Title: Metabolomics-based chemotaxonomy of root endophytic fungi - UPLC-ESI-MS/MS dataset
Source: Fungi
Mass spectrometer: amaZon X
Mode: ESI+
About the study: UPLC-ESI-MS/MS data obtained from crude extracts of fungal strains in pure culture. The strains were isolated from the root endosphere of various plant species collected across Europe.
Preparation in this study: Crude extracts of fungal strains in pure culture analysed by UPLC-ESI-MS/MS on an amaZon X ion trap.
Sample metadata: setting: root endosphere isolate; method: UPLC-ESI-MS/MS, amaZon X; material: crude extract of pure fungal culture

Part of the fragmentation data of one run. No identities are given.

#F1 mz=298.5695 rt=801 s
1. 157.1452 (100)
2. 159.0233 (51)
3. 186.9592 (60)
4. 189.9922 (47)
5. 197.0527 (44)
6. 201.0573 (67)
7. 210.0733 (43)
8. 211.0922 (53)
9. 223.1157 (88)
10. 241.0875 (44)
11. 249.0532 (40)
12. 255.1395 (73)
13. 279.1258 (67)
14. 281.2232 (53)

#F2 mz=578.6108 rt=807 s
1. 305.0872 (12)
2. 355.1314 (13)
3. 379.1486 (14)
4. 380.2292 (8)
5. 407.1719 (19)
6. 460.2572 (9)
7. 473.2770 (10)
8. 474.2562 (23)
9. 487.2276 (9)
10. 535.4824 (13)
11. 550.3137 (100)
12. 551.3011 (46)
13. 560.3305 (11)
14. 562.3192 (9)

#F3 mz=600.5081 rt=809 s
1. 331.1406 (31)
2. 415.1931 (22)
3. 417.1721 (38)
4. 429.2672 (22)
5. 435.2752 (25)
6. 445.2339 (75)
7. 446.3216 (28)
8. 448.3157 (26)
9. 513.3174 (24)
10. 556.3846 (28)
11. 581.3494 (100)
12. 582.3846 (37)
13. 583.3204 (64)
14. 584.3692 (27)

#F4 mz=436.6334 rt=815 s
1. 197.1202 (12)
2. 204.1033 (13)
3. 205.0912 (32)
4. 224.0650 (12)
5. 225.0585 (100)
6. 226.0653 (21)
7. 239.0677 (12)
8. 240.0929 (14)
9. 267.1166 (68)
10. 282.1223 (78)
11. 283.1181 (19)
12. 345.2562 (22)
13. 393.2661 (27)
14. 394.2376 (16)

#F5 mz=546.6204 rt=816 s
1. 250.2198 (3)
2. 352.2870 (13)
3. 366.2698 (6)
4. 367.3553 (26)
5. 368.3749 (7)
6. 393.3725 (3)
7. 394.3618 (6)
8. 406.3329 (79)
9. 407.3235 (28)
10. 408.3634 (5)
11. 420.3750 (12)
12. 421.3529 (100)
13. 422.3936 (38)
14. 423.3547 (4)

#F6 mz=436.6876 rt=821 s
1. 190.0245 (12)
2. 191.1329 (11)
3. 204.0173 (12)
4. 205.0029 (17)
5. 224.0023 (13)
6. 225.0539 (100)
7. 239.0777 (15)
8. 240.0715 (11)
9. 266.0444 (10)
10. 267.0389 (37)
11. 282.1032 (90)
12. 345.1888 (21)
13. 393.2841 (25)
14. 420.2551 (21)

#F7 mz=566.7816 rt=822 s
1. 338.4007 (8)
2. 341.2682 (69)
3. 342.2375 (13)
4. 359.2719 (8)
5. 386.1831 (12)
6. 387.2164 (100)
7. 387.6873 (37)
8. 388.2191 (28)
9. 388.6807 (11)
10. 389.1769 (19)
11. 433.2007 (8)
12. 507.1279 (10)
13. 551.2523 (17)
14. 551.4542 (11)

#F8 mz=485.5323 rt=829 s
1. 243.9904 (78)
2. 256.0975 (50)
3. 260.9476 (48)
4. 396.7096 (50)
5. 425.3039 (46)
6. 454.2042 (51)
7. 462.8033 (50)
8. 466.4029 (58)
9. 467.0615 (56)
10. 467.4438 (92)
11. 467.7144 (100)
12. 468.3321 (92)
13. 470.1310 (52)
14. 474.5531 (65)

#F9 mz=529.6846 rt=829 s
1. 223.1506 (32)
2. 326.0226 (38)
3. 342.9288 (32)
4. 374.1081 (31)
5. 377.3401 (100)
6. 382.3658 (29)
7. 470.3968 (40)
8. 484.2328 (28)
9. 486.2859 (41)
10. 495.4602 (85)
11. 510.2936 (35)
12. 511.3484 (46)
13. 512.2919 (66)
14. 513.5169 (52)

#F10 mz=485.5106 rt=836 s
1. 189.0096 (32)
2. 251.0766 (31)
3. 255.1078 (45)
4. 256.1295 (36)
5. 287.0500 (27)
6. 324.3069 (43)
7. 329.1543 (29)
8. 429.3051 (45)
9. 439.3027 (38)
10. 443.1949 (32)
11. 466.1601 (35)
12. 466.4016 (46)
13. 467.2732 (100)
14. 468.3629 (33)

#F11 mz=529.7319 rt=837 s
1. 353.2749 (31)
2. 360.4133 (77)
3. 374.4295 (39)
4. 376.2628 (31)
5. 411.4265 (37)
6. 471.2692 (34)
7. 485.1889 (34)
8. 487.4184 (34)
9. 510.3249 (100)
10. 511.1705 (39)
11. 511.3640 (32)
12. 512.3070 (84)
13. 513.2872 (49)
14. 522.1997 (37)

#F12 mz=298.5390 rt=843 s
1. 111.0524 (32)
2. 125.1466 (100)
3. 142.0219 (24)
4. 156.8658 (22)
5. 173.0835 (17)
6. 201.0618 (51)
7. 227.0536 (17)
8. 238.1138 (12)
9. 241.2095 (40)
10. 251.2396 (20)
11. 252.1469 (12)
12. 271.0528 (17)
13. 279.2928 (47)
14. 280.1156 (37)

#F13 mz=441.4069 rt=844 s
1. 161.0737 (16)
2. 175.1225 (17)
3. 215.0785 (18)
4. 233.1512 (33)
5. 283.2252 (22)
6. 297.2052 (19)
7. 301.1807 (31)
8. 315.1895 (25)
9. 337.1446 (22)
10. 353.1649 (29)
11. 370.2788 (17)
12. 421.2827 (100)
13. 422.2739 (67)
14. 423.2713 (32)

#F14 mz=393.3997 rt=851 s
1. 112.8721 (5)
2. 113.0974 (8)
3. 140.8656 (4)
4. 148.9818 (100)
5. 150.0106 (9)
6. 167.0407 (27)
7. 259.7905 (8)
8. 260.1233 (7)
9. 260.3228 (10)
10. 260.7279 (22)
11. 261.0860 (7)
12. 279.0388 (54)
13. 281.1370 (95)
14. 282.1153 (9)

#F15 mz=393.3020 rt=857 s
1. 113.0604 (6)
2. 149.0145 (100)
3. 150.0453 (12)
4. 167.0170 (18)
5. 259.8779 (4)
6. 260.1531 (5)
7. 260.7655 (12)
8. 269.2057 (4)
9. 279.0651 (40)
10. 280.1878 (4)
11. 281.1708 (40)
12. 282.1669 (7)
13. 284.3046 (10)
14. 375.3205 (5)

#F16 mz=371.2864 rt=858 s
1. 111.0491 (35)
2. 129.0496 (100)
3. 147.0208 (45)
4. 163.9875 (5)
5. 217.2121 (6)
6. 225.0531 (4)
7. 240.1201 (6)
8. 241.0178 (43)
9. 259.0660 (57)
10. 324.2906 (48)
11. 325.2665 (7)
12. 351.2639 (6)
13. 353.2322 (5)
14. 369.4191 (14)

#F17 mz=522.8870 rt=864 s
1. 237.0630 (6)
2. 267.1322 (3)
3. 268.3002 (6)
4. 270.3070 (80)
5. 271.2382 (11)
6. 279.1203 (5)
7. 296.3325 (6)
8. 298.2984 (100)
9. 299.3369 (22)
10. 493.2801 (2)

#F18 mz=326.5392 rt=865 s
1. 131.0708 (5)
2. 152.8661 (2)
3. 184.2176 (13)
4. 186.2169 (100)
5. 187.2176 (10)
6. 215.1169 (3)
7. 245.2094 (2)
8. 284.0981 (2)
9. 285.2095 (2)
10. 308.1432 (3)

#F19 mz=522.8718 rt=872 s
1. 237.1611 (9)
2. 270.3260 (58)
3. 298.3384 (100)
4. 299.2812 (15)
5. 308.2177 (7)
6. 321.9681 (8)
7. 339.0633 (9)
8. 465.2554 (10)
9. 478.4543 (10)
10. 491.2208 (8)
11. 492.3682 (10)
12. 503.2627 (9)
13. 505.2591 (9)
14. 506.3585 (10)

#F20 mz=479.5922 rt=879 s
1. 197.0736 (100)
2. 239.1718 (16)
3. 307.1268 (13)
4. 308.3578 (10)
5. 318.1798 (15)
6. 323.2555 (9)
7. 433.3248 (10)
8. 435.2148 (19)
9. 437.2532 (14)
10. 443.0503 (10)
11. 460.3680 (16)
12. 461.2405 (11)
13. 462.2515 (14)
14. 463.3123 (24)

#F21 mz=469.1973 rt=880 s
1. 283.0710 (30)
2. 313.1087 (43)
3. 375.3968 (22)
4. 383.1441 (33)
5. 409.2051 (35)
6. 424.4107 (19)
7. 429.1753 (25)
8. 432.4485 (23)
9. 449.3730 (21)
10. 450.3677 (75)
11. 451.2768 (100)
12. 452.3066 (35)
13. 453.3212 (29)
14. 467.2125 (82)

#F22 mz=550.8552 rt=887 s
1. 296.3112 (6)
2. 298.3465 (100)
3. 300.3564 (3)
4. 393.1293 (3)
5. 437.3661 (2)
6. 439.3253 (3)
7. 462.1480 (3)
8. 491.3727 (2)
9. 531.4922 (2)
10. 532.4313 (3)
11. 534.4957 (2)
12. 535.2914 (16)

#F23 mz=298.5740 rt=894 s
1. 154.1471 (30)
2. 175.0222 (100)
3. 196.2407 (39)
4. 219.2085 (13)
5. 227.1761 (24)
6. 240.2278 (45)
7. 251.0212 (15)
8. 268.1177 (38)
9. 270.2727 (64)
10. 279.1778 (43)
11. 296.2093 (43)

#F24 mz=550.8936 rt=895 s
1. 200.0986 (4)
2. 283.2739 (3)
3. 296.2266 (4)
4. 298.3429 (100)
5. 299.3320 (15)
6. 343.1392 (4)
7. 369.3173 (3)
8. 392.2728 (3)
9. 465.2702 (6)
10. 473.3689 (3)
11. 505.1691 (5)
12. 505.3584 (3)
13. 532.4678 (3)
14. 535.3673 (24)

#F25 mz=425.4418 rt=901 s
1. 149.0139 (27)
2. 214.9893 (32)
3. 244.1466 (24)
4. 357.1935 (28)
5. 364.2866 (24)
6. 365.2469 (56)
7. 378.1817 (24)
8. 382.3749 (23)
9. 406.2808 (33)
10. 406.4551 (31)
11. 407.1728 (100)
12. 408.1075 (48)
13. 409.1610 (31)
14. 423.3450 (26)

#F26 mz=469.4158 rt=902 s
1. 267.0387 (16)
2. 312.2123 (22)
3. 313.0067 (30)
4. 313.2146 (18)
5. 314.1045 (22)
6. 326.1632 (16)
7. 409.3784 (32)
8. 422.4030 (34)
9. 424.4022 (22)
10. 427.1171 (16)
11. 449.3701 (18)
12. 451.2824 (100)
13. 452.3268 (74)
14. 467.2490 (41)

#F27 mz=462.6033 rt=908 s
1. 168.1929 (28)
2. 207.0827 (11)
3. 249.0340 (17)
4. 253.0321 (29)
5. 267.0938 (11)
6. 291.0639 (31)
7. 293.0762 (12)
8. 295.0956 (58)
9. 296.0944 (13)
10. 308.0812 (100)
11. 309.0816 (23)
12. 310.0721 (15)
13. 420.2285 (21)
14. 435.2220 (12)

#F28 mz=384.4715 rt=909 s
1. 120.9993 (6)
2. 135.1245 (4)
3. 222.1851 (14)
4. 229.9426 (4)
5. 235.1917 (9)
6. 264.2585 (78)
7. 265.3288 (5)
8. 277.2260 (100)
9. 278.2395 (17)
10. 279.1437 (4)
11. 342.2356 (4)
12. 355.3031 (4)
13. 366.3489 (4)
14. 367.2434 (5)

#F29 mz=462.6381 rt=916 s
1. 168.1277 (25)
2. 222.1964 (25)
3. 253.0233 (28)
4. 264.2576 (80)
5. 265.1795 (29)
6. 267.0667 (24)
7. 291.0858 (21)
8. 295.0648 (71)
9. 305.1073 (28)
10. 308.0873 (100)
11. 309.0581 (35)
12. 392.3313 (39)
13. 417.2101 (19)
14. 444.2925 (19)

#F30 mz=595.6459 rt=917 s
1. 213.1085 (6)
2. 255.1282 (19)
3. 256.1307 (5)
4. 271.0940 (22)
5. 313.1813 (100)
6. 314.2124 (13)
7. 424.2485 (5)
8. 441.0784 (4)
9. 506.3719 (4)
10. 523.2611 (4)
11. 576.4220 (55)
12. 577.3766 (29)
13. 578.2968 (19)
14. 579.3868 (4)
